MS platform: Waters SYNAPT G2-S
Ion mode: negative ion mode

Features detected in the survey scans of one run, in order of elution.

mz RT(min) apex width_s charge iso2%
319.117 6.09 7.4e2 8 - -
419.090 6.09 7.3e2 81 - -
1036.954 6.09 7.3e2 19 - -
208.098 6.09 6.9e2 27 - -
189.113 6.09 6.7e2 20 - -
376.085 6.09 5.8e2 19 - -
305.111 6.11 1.0e3 14 - -
443.051 6.11 6.9e2 9 - -
322.908 6.11 6.7e2 15 - -
331.137 6.11 6.1e2 6 - -
257.100 6.11 5.8e2 13 - -
237.113 6.11 5.1e2 11 - -
93.035 6.11 5.0e2 18 - -
158.979 6.11 4.4e2 8 - -
291.108 6.11 4.2e2 8 - -
1071.969 6.12 1.4e3 11 1 -
251.093 6.12 1.3e3 6 - -
888.442 6.12 1.3e3 5 - -
397.148 6.12 1.2e3 9 - -
351.103 6.12 9.0e2 27 - -
307.027 6.12 8.1e2 13 - -
195.068 6.12 8.1e2 26 - -
249.113 6.12 7.9e2 7 - -
295.155 6.12 7.6e2 11 - -
487.077 6.12 6.3e2 41 - -
321.065 6.12 6.1e2 9 - -
624.813 6.12 6.1e2 14 - -
343.135 6.12 5.7e2 7 - -
151.112 6.12 5.5e2 7 - -
363.156 6.12 4.6e2 6 - -
931.386 6.14 1.3e3 9 - -
329.117 6.14 1.1e3 11 - -
390.992 6.14 1.1e3 45 - -
364.068 6.14 8.9e2 89 - -
977.392 6.14 8.7e2 11 1 -
992.460 6.14 7.7e2 11 2 -
353.119 6.14 6.9e2 27 - -
216.132 6.14 6.6e2 58 - -
465.136 6.14 5.9e2 9 - -
372.899 6.14 4.9e2 12 - -
200.101 6.14 4.7e2 4 - -
257.031 6.14 4.7e2 14 - -
335.160 6.16 1.4e3 9 - -
267.086 6.16 1.2e3 29 - -
329.122 6.16 1.2e3 5 - -
1036.452 6.16 9.1e2 17 - -
432.055 6.16 8.7e2 27 - -
164.927 6.16 8.3e2 13 - -
428.899 6.16 7.0e2 10 - -
440.972 6.16 5.7e2 13 - -
381.225 6.16 4.9e2 5 - -
389.083 6.16 4.4e2 9 - -
153.093 6.16 4.2e2 14 - -
271.155 6.18 1.8e3 75 - -
237.124 6.18 1.5e3 12 - -
160.041 6.18 1.4e3 18 - -
339.142 6.18 1.1e3 69 - -
367.136 6.18 6.6e2 43 - -
336.025 6.18 6.5e2 11 - -
300.151 6.18 4.2e2 13 - -
160.106 6.19 1.8e3 64 - -
930.882 6.19 1.1e3 21 1 -
433.107 6.19 1.1e3 22 - -
340.974 6.19 8.5e2 16 - -
977.894 6.19 7.9e2 12 2 -
272.120 6.19 6.6e2 9 - -
426.924 6.19 5.6e2 10 - -
511.109 6.19 5.6e2 13 - -
172.106 6.19 4.4e2 6 - -
966.401 6.21 1.9e3 12 2 -
319.130 6.21 1.8e3 6 - -
1045.559 6.21 1.3e3 6 - -
411.128 6.21 1.2e3 11 - -
238.108 6.21 7.9e2 10 - -
324.108 6.21 5.4e2 15 - -
217.144 6.23 1.9e3 61 - -
287.186 6.23 1.5e3 42 - -
315.134 6.23 1.1e3 14 - -
253.066 6.23 9.0e2 22 - -
345.154 6.23 8.1e2 13 - -
485.167 6.23 7.8e2 8 - -
254.072 6.23 6.2e2 8 - -
501.094 6.23 6.1e2 20 - -
113.098 6.23 5.8e2 46 - -
446.071 6.23 5.8e2 11 - -
527.070 6.23 5.2e2 10 - -
278.139 6.23 5.0e2 12 - -
365.119 6.26 1.6e3 10 - -
381.108 6.26 1.6e3 10 - -
403.089 6.26 1.1e3 14 - -
405.075 6.26 7.7e2 11 - -
409.019 6.26 7.2e2 12 - -
323.100 6.26 6.5e2 15 - -
258.915 6.26 6.2e2 12 - -
600.038 6.26 4.6e2 7 - -
342.197 6.27 9.0e2 61 - -
250.108 6.27 8.4e2 65 - -
387.100 6.27 7.7e2 7 - -
253.144 6.27 7.3e2 8 - -
385.187 6.27 7.0e2 55 - -
1072.470 6.29 1.9e3 21 - -
324.991 6.29 1.7e3 4 - -
192.067 6.29 1.3e3 27 - -
1082.961 6.29 1.1e3 15 2 -
1101.582 6.29 9.0e2 4 - -
361.149 6.29 8.6e2 26 - -
307.166 6.29 8.4e2 26 - -
351.142 6.29 6.4e2 23 - -
285.170 6.31 1.7e3 61 - -
249.115 6.31 1.1e3 14 - -
793.865 6.31 7.8e2 9 2 -
251.094 6.31 7.3e2 12 - -
490.983 6.31 6.6e2 21 - -
169.087 6.32 1.0e3 11 - -
419.166 6.32 9.9e2 12 - -
932.084 6.32 9.6e2 16 3 -
527.145 6.32 8.4e2 4 - -
419.089 6.32 7.3e2 11 - -
422.998 6.32 7.3e2 22 - -
312.151 6.32 6.5e2 9 - -
643.011 6.32 5.4e2 20 - -
472.159 6.34 1.4e3 16 - -
391.172 6.34 1.3e3 9 - -
397.219 6.34 1.3e3 58 - -
549.015 6.34 1.1e3 7 - -
473.172 6.34 9.4e2 5 - -
275.140 6.34 7.9e2 14 - -
141.092 6.34 7.1e2 42 - -
271.098 6.34 6.4e2 8 - -
220.098 6.34 6.2e2 11 - -
430.056 6.36 1.4e3 6 - -
339.037 6.36 1.3e3 7 - -
485.975 6.36 1.2e3 78 - -
405.185 6.36 1.2e3 8 - -
491.183 6.36 1.1e3 44 - -
407.023 6.36 9.5e2 5 - -
161.025 6.36 8.7e2 5 - -
475.012 6.36 8.5e2 6 - -
243.054 6.36 8.2e2 13 - -
298.135 6.36 7.1e2 44 - -
315.017 6.36 6.8e2 15 - -
255.084 6.36 6.7e2 13 - -
286.135 6.36 6.5e2 16 - -
379.134 6.36 6.3e2 11 - -
351.103 6.36 4.7e2 11 - -
380.035 6.36 4.6e2 11 - -
257.130 6.38 1.6e3 7 - -
217.061 6.38 1.0e3 86 - -
287.105 6.38 6.3e2 11 - -
861.368 6.38 6.3e2 12 3 -
290.948 6.38 5.6e2 9 - -
935.648 6.39 1.8e3 5 - -
355.173 6.39 1.4e3 22 - -
281.100 6.39 1.3e3 82 - -
294.135 6.39 1.1e3 17 - -
195.103 6.39 8.7e2 48 - -
820.857 6.39 7.6e2 10 2 -
102.972 6.39 7.4e2 33 - -
381.038 6.39 7.3e2 18 - -
139.113 6.39 6.8e2 28 - -
243.068 6.39 6.1e2 14 - -
627.157 6.39 5.8e2 11 - -
207.102 6.39 5.6e2 11 - -
581.040 6.41 1.3e3 66 - -
259.027 6.41 9.5e2 54 - -
785.337 6.41 6.3e2 7 - -
443.050 6.41 6.1e2 7 - -
635.339 6.41 5.7e2 18 - -
252.123 6.41 5.6e2 8 - -
421.960 6.41 5.5e2 7 - -
383.166 6.41 5.5e2 15 - -
295.116 6.44 1.7e3 45 - -
439.159 6.44 1.4e3 5 - -
417.179 6.44 9.7e2 8 - -
261.994 6.44 8.5e2 16 - -
193.035 6.44 8.1e2 7 - -
355.009 6.44 7.6e2 32 - -
337.090 6.44 7.4e2 11 - -
206.046 6.44 4.9e2 10 - -
139.077 6.46 1.2e3 6 - -
439.971 6.46 1.2e3 77 - -
383.204 6.46 9.1e2 28 - -
325.127 6.46 9.1e2 18 - -
431.194 6.46 8.2e2 10 - -
586.854 6.46 7.7e2 11 - -
208.098 6.46 7.1e2 43 - -
409.015 6.46 6.4e2 12 - -
292.986 6.46 5.7e2 11 - -
477.136 6.46 5.5e2 11 - -
392.994 6.47 1.5e3 39 - -
231.077 6.47 1.2e3 73 - -
423.196 6.47 9.4e2 50 - -
237.113 6.47 9.1e2 33 - -
573.186 6.47 8.6e2 46 - -
407.040 6.47 8.3e2 66 - -
395.205 6.47 7.4e2 50 - -
167.108 6.47 5.9e2 14 - -
323.024 6.47 5.6e2 6 - -
371.063 6.49 1.8e3 89 - -
1148.010 6.49 1.1e3 11 - -
